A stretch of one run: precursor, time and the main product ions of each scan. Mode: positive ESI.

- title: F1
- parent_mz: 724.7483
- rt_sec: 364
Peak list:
437.1918 | 999
438.1939 | 309
184.0719 | 257
361.2759 | 208
585.5173 | 195
337.2714 | 156
227.1736 | 117
453.1571 | 116
583.5052 | 102
212.1879 | 97
//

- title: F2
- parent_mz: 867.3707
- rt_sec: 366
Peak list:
453.1655 | 999
454.1694 | 240
455.1729 | 103
437.1866 | 41
456.1629 | 28
//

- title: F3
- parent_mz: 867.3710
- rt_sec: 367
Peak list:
453.1653 | 999
437.1939 | 178
605.5437 | 169
454.1686 | 149
455.1758 | 107
453.2978 | 56
463.2767 | 56
164.0237 | 54
726.8200 | 45
577.5027 | 43
//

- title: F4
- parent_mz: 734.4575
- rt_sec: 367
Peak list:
437.1911 | 999
438.1992 | 298
184.0740 | 126
439.1967 | 72
591.5709 | 28
339.2809 | 21
608.8283 | 20
//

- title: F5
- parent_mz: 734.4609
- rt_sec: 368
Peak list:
437.1935 | 999
438.1963 | 302
184.0752 | 170
339.2846 | 168
340.2983 | 129
439.1890 | 107
229.1201 | 99
341.2968 | 94
175.1226 | 65
583.0800 | 61
//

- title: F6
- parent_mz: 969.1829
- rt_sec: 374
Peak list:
279.1722 | 999
969.1843 | 195
925.4615 | 187
876.8115 | 183
876.4527 | 170
120.0828 | 166
261.1576 | 152
280.1744 | 150
778.3717 | 134
925.8074 | 131
//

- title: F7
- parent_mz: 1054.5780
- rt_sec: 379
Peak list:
358.1691 | 999
1054.5880 | 181
359.1733 | 128
140.0693 | 125
341.1378 | 115
471.2495 | 95
584.3362 | 85
585.2886 | 78
331.3078 | 75
493.1794 | 62
//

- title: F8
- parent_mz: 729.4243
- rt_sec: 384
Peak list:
339.2868 | 999
392.2888 | 385
337.2724 | 332
340.2952 | 277
585.5290 | 176
589.5466 | 132
729.4214 | 130
313.2721 | 117
390.2749 | 98
591.5595 | 98
//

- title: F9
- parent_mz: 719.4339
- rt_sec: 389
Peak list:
184.0754 | 999
577.5197 | 128
339.2648 | 126
356.2870 | 99
200.1057 | 95
467.3188 | 88
268.2257 | 81
185.0809 | 80
578.5167 | 77
120.0841 | 66
//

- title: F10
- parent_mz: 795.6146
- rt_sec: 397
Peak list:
184.0742 | 999
606.5513 | 392
607.5543 | 156
496.3413 | 85
268.2725 | 73
185.0743 | 70
795.6168 | 69
655.5542 | 60
352.2856 | 50
608.5774 | 46
//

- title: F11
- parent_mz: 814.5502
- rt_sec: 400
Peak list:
184.0738 | 999
207.9989 | 291
629.5515 | 118
627.5325 | 109
630.5542 | 96
631.5657 | 91
812.5452 | 57
186.0747 | 54
185.0755 | 46
274.0883 | 45
//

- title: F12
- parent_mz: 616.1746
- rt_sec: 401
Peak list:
616.1716 | 999
557.1661 | 615
138.0558 | 423
339.2883 | 358
264.2663 | 260
558.1652 | 172
282.2790 | 120
614.1740 | 120
419.2466 | 100
283.2863 | 84
//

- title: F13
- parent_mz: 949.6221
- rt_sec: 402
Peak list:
496.3379 | 999
497.3408 | 268
518.3196 | 159
184.0750 | 123
104.1095 | 76
519.3239 | 72
478.3291 | 59
498.3465 | 53
459.2445 | 40
499.3474 | 34
//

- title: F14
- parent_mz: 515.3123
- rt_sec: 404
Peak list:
459.2463 | 999
104.1102 | 236
515.3092 | 96
478.3313 | 84
313.2693 | 76
460.2431 | 75
459.3220 | 46
485.7769 | 44
146.9832 | 36
470.7890 | 26
//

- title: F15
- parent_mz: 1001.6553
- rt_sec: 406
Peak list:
522.3510 | 999
184.0748 | 624
523.3568 | 331
544.3333 | 143
524.3618 | 64
518.3200 | 56
185.0775 | 45
480.3076 | 44
339.2781 | 28
485.2493 | 27
//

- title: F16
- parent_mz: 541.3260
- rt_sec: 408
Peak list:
485.2603 | 999
146.9832 | 507
339.2852 | 431
340.2955 | 158
240.1014 | 131
302.2978 | 122
287.2100 | 117
471.7998 | 115
184.0752 | 109
121.1084 | 105
//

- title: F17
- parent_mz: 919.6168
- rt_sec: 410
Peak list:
482.3589 | 999
480.3116 | 747
440.3101 | 438
339.2880 | 289
462.2937 | 205
483.3641 | 186
340.2911 | 167
504.3384 | 150
438.2942 | 139
481.3065 | 118
//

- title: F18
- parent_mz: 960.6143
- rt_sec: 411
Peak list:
482.3604 | 999
480.3083 | 847
481.3093 | 260
483.3626 | 235
522.3541 | 70
462.2975 | 63
523.3655 | 52
504.3348 | 48
339.2863 | 46
484.3732 | 37
//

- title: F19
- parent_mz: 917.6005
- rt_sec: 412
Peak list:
482.3591 | 999
480.3076 | 534
339.2893 | 250
438.2948 | 238
483.3634 | 151
481.3109 | 125
462.2978 | 111
104.1115 | 57
484.3681 | 40
439.3017 | 39
//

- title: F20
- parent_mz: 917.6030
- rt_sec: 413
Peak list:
480.3425 | 999
482.3582 | 948
438.2949 | 358
481.3449 | 340
483.3650 | 219
339.2918 | 193
481.3097 | 159
484.3629 | 102
439.2973 | 85
482.2661 | 75
//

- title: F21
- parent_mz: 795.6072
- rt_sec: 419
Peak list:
184.0746 | 999
606.5490 | 290
607.5534 | 118
185.0783 | 90
186.0767 | 46
605.5455 | 45
341.3058 | 42
104.1099 | 38
135.1179 | 34
608.5555 | 25
//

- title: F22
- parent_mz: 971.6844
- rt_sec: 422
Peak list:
508.3734 | 999
509.3792 | 350
464.3116 | 182
510.3709 | 99
508.2784 | 59
104.1144 | 47
506.3152 | 46
530.3660 | 42
511.3578 | 26
465.3188 | 24
//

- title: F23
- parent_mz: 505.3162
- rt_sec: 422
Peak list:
104.1098 | 999
184.0749 | 410
365.3045 | 167
125.0015 | 86
240.1003 | 39
181.0272 | 31
86.1010 | 27
490.3613 | 24
105.1132 | 20
//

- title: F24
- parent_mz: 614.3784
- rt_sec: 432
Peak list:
264.2681 | 999
138.0567 | 745
520.5045 | 359
168.0653 | 326
341.3038 | 308
204.0897 | 280
286.3090 | 165
186.0775 | 165
265.2700 | 157
521.5135 | 143
//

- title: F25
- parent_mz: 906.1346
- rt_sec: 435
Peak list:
627.5336 | 999
628.5386 | 495
906.1476 | 284
629.5452 | 277
631.5731 | 128
342.3007 | 100
555.1737 | 89
630.5438 | 89
298.1479 | 87
407.2400 | 84
//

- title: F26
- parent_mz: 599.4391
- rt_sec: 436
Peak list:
341.3028 | 999
219.1367 | 251
155.0110 | 158
261.0339 | 105
268.2256 | 101
286.3153 | 88
342.3052 | 78
187.1412 | 75
152.1115 | 71
343.3074 | 70
//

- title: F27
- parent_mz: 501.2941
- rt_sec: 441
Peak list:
461.2623 | 999
341.3039 | 225
443.2547 | 154
462.2625 | 117
195.0007 | 66
477.2437 | 47
361.2587 | 34
164.0093 | 33
120.9716 | 27
364.9832 | 26
//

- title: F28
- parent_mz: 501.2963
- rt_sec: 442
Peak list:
461.2638 | 999
341.3091 | 205
443.2556 | 195
361.2702 | 167
281.1529 | 91
447.2916 | 87
221.1184 | 80
407.2648 | 77
119.0891 | 66
492.3772 | 65
//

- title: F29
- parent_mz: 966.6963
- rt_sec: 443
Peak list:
966.6917 | 999
546.3542 | 262
382.2651 | 202
495.3486 | 194
482.3288 | 129
835.6113 | 123
483.3232 | 91
467.3541 | 88
359.2647 | 84
524.3676 | 83
//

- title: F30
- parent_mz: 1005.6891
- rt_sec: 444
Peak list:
524.3669 | 999
525.3738 | 139
482.3228 | 122
104.1090 | 86
546.3509 | 69
184.0732 | 54
605.5477 | 53
292.1077 | 44
339.2823 | 43
547.3506 | 38
//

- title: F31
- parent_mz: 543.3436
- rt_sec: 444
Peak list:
487.2798 | 999
104.1100 | 419
488.2835 | 170
341.2987 | 80
513.8239 | 46
354.3053 | 43
240.1053 | 41
254.9986 | 38
506.3571 | 38
485.2716 | 38
//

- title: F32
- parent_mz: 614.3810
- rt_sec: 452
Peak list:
138.0553 | 999
264.2688 | 559
520.5074 | 505
168.0675 | 450
204.0864 | 423
186.0763 | 400
265.2802 | 227
282.2753 | 202
366.1371 | 190
503.4964 | 170
//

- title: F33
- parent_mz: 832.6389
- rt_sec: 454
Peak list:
184.0740 | 999
532.3745 | 768
533.3759 | 321
473.3006 | 269
474.3010 | 118
185.0808 | 78
361.2729 | 61
830.6841 | 58
534.3708 | 52
651.5234 | 43
//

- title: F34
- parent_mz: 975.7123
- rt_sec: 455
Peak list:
510.3894 | 999
511.3941 | 333
508.3845 | 230
509.3794 | 92
466.3296 | 90
512.4002 | 84
510.2938 | 77
104.1119 | 28
467.3253 | 26
530.3615 | 26
//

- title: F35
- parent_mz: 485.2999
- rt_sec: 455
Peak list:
445.2679 | 999
176.9935 | 123
427.2556 | 69
341.2916 | 53
326.9531 | 50
312.3205 | 48
228.9723 | 47
342.3087 | 47
195.0006 | 46
359.8744 | 44
//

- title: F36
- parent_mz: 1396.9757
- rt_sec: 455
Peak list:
466.3268 | 999
931.6478 | 240
510.3949 | 171
467.3552 | 163
508.3783 | 149
467.3259 | 148
533.3583 | 146
509.3752 | 130
1366.0660 | 118
605.5566 | 92
//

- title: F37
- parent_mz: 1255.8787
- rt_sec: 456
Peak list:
466.3260 | 999
786.6006 | 296
605.5480 | 235
508.3770 | 194
794.5869 | 178
787.6012 | 170
467.3258 | 168
606.5533 | 162
788.6091 | 162
184.0750 | 141
//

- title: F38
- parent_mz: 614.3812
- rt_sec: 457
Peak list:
138.0569 | 999
264.2655 | 839
204.0872 | 552
520.5037 | 502
186.0753 | 446
168.0648 | 426
366.1398 | 258
502.4960 | 257
144.0674 | 172
504.5018 | 163
//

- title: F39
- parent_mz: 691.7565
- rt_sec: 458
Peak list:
184.0750 | 999
689.5497 | 112
691.7485 | 61
551.5018 | 47
686.4711 | 46
550.4886 | 44
552.5243 | 39
686.7275 | 37
98.9876 | 36
552.4933 | 35
//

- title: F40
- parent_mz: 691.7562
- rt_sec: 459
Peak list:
184.0741 | 999
185.0797 | 116
691.7503 | 115
551.5080 | 74
689.0947 | 39
550.5563 | 38
633.8640 | 37
268.2325 | 36
551.5545 | 35
532.7668 | 34
//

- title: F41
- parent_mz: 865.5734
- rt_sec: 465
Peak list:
605.5438 | 999
603.5316 | 365
184.0728 | 364
604.5391 | 197
606.5444 | 174
339.2890 | 111
208.0017 | 90
288.1625 | 87
678.8806 | 83
95.0891 | 81
//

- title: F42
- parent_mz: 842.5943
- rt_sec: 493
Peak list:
184.0751 | 999
655.5585 | 261
656.5709 | 227
839.6176 | 193
783.5689 | 160
842.5946 | 142
185.0818 | 128
783.5131 | 114
101.0754 | 100
654.5408 | 97
//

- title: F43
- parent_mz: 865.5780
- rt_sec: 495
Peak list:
184.0729 | 999
605.5530 | 508
603.5298 | 384
606.5501 | 378
604.5340 | 257
265.2469 | 131
607.5617 | 110
375.2297 | 102
862.6355 | 90
601.5177 | 89
//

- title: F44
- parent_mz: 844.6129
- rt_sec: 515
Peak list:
184.0742 | 999
844.6111 | 149
842.5908 | 119
784.5298 | 87
783.5225 | 68
783.5534 | 66
785.5600 | 65
659.6042 | 55
637.5575 | 46
784.5939 | 46
//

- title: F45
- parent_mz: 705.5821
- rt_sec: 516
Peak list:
184.0750 | 999
339.2864 | 333
185.0821 | 102
364.2582 | 93
340.2907 | 91
563.5408 | 48
561.5206 | 36
280.2701 | 30
279.2678 | 29
564.5416 | 28
//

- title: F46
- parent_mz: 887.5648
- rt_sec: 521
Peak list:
184.0734 | 999
627.5300 | 834
341.3068 | 335
628.5345 | 316
629.5496 | 242
283.0206 | 158
395.3132 | 125
605.5449 | 98
770.6118 | 94
342.3105 | 88
//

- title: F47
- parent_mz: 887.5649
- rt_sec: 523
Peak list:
627.5316 | 999
184.0751 | 717
628.5383 | 469
629.5491 | 367
341.3094 | 296
283.0185 | 186
342.3105 | 156
630.5490 | 150
335.0875 | 143
185.0746 | 137
//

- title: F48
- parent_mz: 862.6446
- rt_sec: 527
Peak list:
184.0756 | 999
605.5521 | 229
862.6432 | 180
603.5367 | 155
121.1048 | 101
207.9971 | 97
389.3101 | 79
744.6069 | 76
601.5191 | 66
677.5412 | 55
//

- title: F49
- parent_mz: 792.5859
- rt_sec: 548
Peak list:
184.0744 | 999
605.5463 | 266
792.5855 | 122
733.5138 | 122
606.5533 | 107
735.5275 | 94
185.0772 | 59
146.9845 | 44
734.5192 | 43
587.5378 | 32
//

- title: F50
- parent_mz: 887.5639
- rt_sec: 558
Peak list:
184.0766 | 999
627.5232 | 362
341.3069 | 244
185.0780 | 172
628.5356 | 171
629.5391 | 145
283.0210 | 134
135.0843 | 120
342.2961 | 109
884.7478 | 100
//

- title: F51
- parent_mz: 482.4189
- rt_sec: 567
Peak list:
482.4197 | 999
85.0306 | 282
144.1068 | 200
266.2772 | 121
113.1019 | 120
178.1749 | 105
176.1482 | 87
298.2154 | 87
199.1724 | 87
340.2781 | 87
//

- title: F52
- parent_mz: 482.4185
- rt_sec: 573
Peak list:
482.4186 | 999
85.0328 | 365
144.1042 | 206
324.2717 | 190
135.1145 | 88
163.1521 | 88
321.3239 | 78
423.3531 | 73
86.0355 | 61
111.0857 | 55
//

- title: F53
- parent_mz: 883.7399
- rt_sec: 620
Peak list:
184.0752 | 999
879.7090 | 160
881.7043 | 89
305.9861 | 77
880.7158 | 77
185.0744 | 75
97.1246 | 59
283.0159 | 52
557.5377 | 49
709.5543 | 45
//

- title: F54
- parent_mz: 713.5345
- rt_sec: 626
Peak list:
184.0728 | 999
575.5120 | 145
337.2720 | 102
123.1189 | 80
285.2469 | 75
576.5069 | 72
185.0728 | 65
95.0864 | 62
526.3294 | 53
675.5469 | 51
//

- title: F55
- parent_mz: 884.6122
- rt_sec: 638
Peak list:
884.6081 | 999
184.0760 | 268
882.7300 | 85
185.0761 | 76
186.0818 | 42
251.1257 | 40
482.5029 | 36
760.5820 | 29
//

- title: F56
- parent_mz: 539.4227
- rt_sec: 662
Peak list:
380.3330 | 999
322.3449 | 727
539.4176 | 516
282.2810 | 490
381.3345 | 338
437.4123 | 189
320.3341 | 161
436.4601 | 158
97.0087 | 136
334.3459 | 136
//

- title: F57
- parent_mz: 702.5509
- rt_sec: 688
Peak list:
184.0749 | 999
339.2912 | 117
522.5162 | 102
185.0745 | 77
284.2953 | 73
364.2611 | 56
337.2801 | 49
104.1085 | 44
561.5227 | 39
97.1308 | 30
//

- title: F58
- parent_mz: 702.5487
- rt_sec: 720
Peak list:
184.0775 | 999
645.3716 | 410
646.3689 | 202
339.2915 | 134
340.2923 | 117
185.0808 | 91
371.1025 | 75
561.5237 | 73
562.5256 | 70
520.3613 | 65
//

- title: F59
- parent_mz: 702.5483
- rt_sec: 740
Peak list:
184.0745 | 999
339.2914 | 297
561.5327 | 116
117.0961 | 109
125.0000 | 102
340.2910 | 100
699.3642 | 87
386.2493 | 79
645.5391 | 77
306.3142 | 69
//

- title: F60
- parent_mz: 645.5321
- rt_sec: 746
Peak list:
264.2655 | 999
282.2767 | 252
265.2687 | 167
630.6308 | 95
283.1100 | 63
261.1809 | 61
118.0764 | 53
252.2634 | 47
643.6141 | 44
109.0750 | 44
//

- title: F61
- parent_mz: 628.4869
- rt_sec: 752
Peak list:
560.5023 | 999
561.5051 | 306
264.2735 | 237
252.2695 | 100
282.2784 | 97
303.0142 | 85
571.3666 | 84
95.0874 | 83
125.0629 | 83
333.1909 | 83
//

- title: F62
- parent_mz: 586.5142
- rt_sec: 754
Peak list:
586.5104 | 999
265.2682 | 222
252.2645 | 175
193.1618 | 104
249.1520 | 87
264.2702 | 84
351.1295 | 81
283.2852 | 80
521.5176 | 76
263.1852 | 70
//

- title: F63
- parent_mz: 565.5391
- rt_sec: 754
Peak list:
264.2675 | 999
282.2781 | 236
252.2680 | 169
265.2701 | 155
283.2815 | 55
121.1050 | 47
562.5018 | 43
163.1430 | 35
166.1720 | 30
209.1161 | 28
//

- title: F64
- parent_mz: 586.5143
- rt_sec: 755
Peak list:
586.5139 | 999
123.1197 | 91
264.2694 | 79
275.1719 | 71
329.1614 | 68
314.1265 | 68
568.9456 | 66
265.2735 | 62
176.0779 | 59
162.0998 | 58
//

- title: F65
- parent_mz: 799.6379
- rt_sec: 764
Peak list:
184.0749 | 999
185.0785 | 150
796.6292 | 106
796.5153 | 102
164.0101 | 90
795.5950 | 80
797.5284 | 69
195.0032 | 68
755.5052 | 66
738.5507 | 65
//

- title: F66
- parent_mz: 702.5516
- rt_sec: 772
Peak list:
184.0750 | 999
339.2931 | 172
365.2653 | 132
563.5396 | 129
146.9891 | 99
340.2803 | 83
86.1084 | 80
364.2600 | 76
185.0744 | 67
561.5261 | 65
//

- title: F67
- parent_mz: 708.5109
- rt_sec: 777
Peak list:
184.0742 | 999
551.3271 | 559
495.2611 | 535
607.3800 | 514
664.4523 | 460
663.4454 | 447
608.3918 | 217
552.3305 | 191
496.2861 | 123
705.5197 | 108
//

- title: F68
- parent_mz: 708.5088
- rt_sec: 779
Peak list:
551.3270 | 999
607.3915 | 982
663.4515 | 888
495.2630 | 839
608.3926 | 542
664.4592 | 472
552.3271 | 400
184.0745 | 151
609.3999 | 136
496.2654 | 129
//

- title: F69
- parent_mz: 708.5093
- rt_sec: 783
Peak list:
607.3884 | 999
551.3281 | 921
663.4519 | 903
495.2654 | 567
608.3933 | 441
664.4561 | 416
552.3304 | 339
496.2660 | 121
665.4567 | 85
439.2036 | 82
//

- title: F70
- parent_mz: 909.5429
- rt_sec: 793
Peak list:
283.0168 | 999
184.0743 | 427
909.5441 | 413
649.5090 | 184
907.5236 | 180
627.5361 | 128
286.9895 | 99
284.0204 | 92
628.5300 | 88
906.7420 | 79
//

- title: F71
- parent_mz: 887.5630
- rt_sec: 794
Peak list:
283.0186 | 999
627.5328 | 702
625.5164 | 334
184.0751 | 301
887.5720 | 285
628.5298 | 208
341.3044 | 177
629.5460 | 158
605.5493 | 157
284.0195 | 114
//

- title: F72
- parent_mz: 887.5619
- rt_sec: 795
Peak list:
283.0202 | 999
627.5338 | 446
184.0743 | 397
628.5312 | 277
887.5508 | 183
625.5217 | 159
341.3046 | 150
339.2828 | 95
885.5535 | 93
546.2664 | 85
//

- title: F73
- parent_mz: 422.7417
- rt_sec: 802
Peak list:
335.1671 | 999
333.1463 | 261
355.1884 | 259
357.2329 | 235
337.1778 | 203
353.1866 | 200
213.9571 | 173
163.0195 | 161
354.2022 | 145
393.0830 | 139
//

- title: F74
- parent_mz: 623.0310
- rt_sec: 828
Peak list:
623.0261 | 999
540.0079 | 949
558.0323 | 692
394.0792 | 385
326.9554 | 382
407.6957 | 370
150.9338 | 345
522.3031 | 316
331.9452 | 288
311.9679 | 282
//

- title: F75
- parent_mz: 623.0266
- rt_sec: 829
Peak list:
623.0355 | 999
540.0010 | 746
477.9863 | 635
455.9854 | 371
443.0018 | 367
360.0464 | 251
541.0142 | 238
266.0435 | 220
339.2846 | 209
272.8919 | 196
//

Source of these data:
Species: Homo sapiens
Acquired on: maXis
Preparation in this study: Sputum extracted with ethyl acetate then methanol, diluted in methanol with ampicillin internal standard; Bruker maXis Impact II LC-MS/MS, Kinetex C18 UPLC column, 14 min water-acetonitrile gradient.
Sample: extract: ethyl acetate and methanol; method: Bruker maXis Impact II, C18 reversed-phase LC-MS/MS; material: sputum; clinical group: cystic fibrosis
Title: Longitudinal CF Sputum Samples
